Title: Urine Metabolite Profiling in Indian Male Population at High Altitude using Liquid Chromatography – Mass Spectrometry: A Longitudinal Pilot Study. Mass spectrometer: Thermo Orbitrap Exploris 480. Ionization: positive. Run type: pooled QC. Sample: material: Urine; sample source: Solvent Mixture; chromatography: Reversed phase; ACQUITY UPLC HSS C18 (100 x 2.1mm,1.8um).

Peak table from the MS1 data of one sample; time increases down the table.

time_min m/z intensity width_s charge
9.41 530.348 7.5e7 5 1
9.41 598.349 5.5e7 5 1
9.41 502.317 4.9e7 4 1
9.41 485.291 4.5e7 4 1
9.46 102.128 8.1e7 11 -
9.49 114.066 4.7e7 6 -
9.58 114.066 4.9e7 5 -
9.64 114.066 5.3e7 6 1
9.71 526.520 5.7e8 4 1
9.71 102.128 7.3e7 3 -
9.73 114.066 4.6e7 3 -
9.75 102.128 6.9e7 6 -
9.86 114.066 8.8e7 4 1
9.90 114.066 8.4e7 22 1
10.00 554.551 7.7e8 5 1
10.03 102.128 8.8e7 15 1
10.08 114.066 5.5e7 5 -
10.11 426.343 2.9e7 11 1
10.11 470.370 2.8e7 12 1
10.11 514.396 2.5e7 11 1
10.11 382.317 2.3e7 12 1
10.11 558.422 2.0e7 11 -
10.21 406.330 2.6e7 5 1
10.21 338.342 2.1e7 5 1
10.21 384.348 2.0e7 5 1
10.23 102.128 8.8e7 8 1
10.25 628.195 2.4e7 6 1
10.27 102.128 9.6e7 4 1
10.28 114.066 7.9e7 18 1
10.32 114.066 8.9e7 5 1
10.35 102.128 8.5e7 5 -
10.37 582.582 2.7e8 5 1
10.38 102.128 1.0e8 6 -
10.46 102.128 1.0e8 5 1
10.53 102.128 1.0e8 10 -
10.56 114.066 5.9e7 8 -
10.66 102.128 9.4e7 3 -
10.73 102.128 9.7e7 11 -
10.83 102.128 9.9e7 8 -
10.91 102.128 9.5e7 3 1
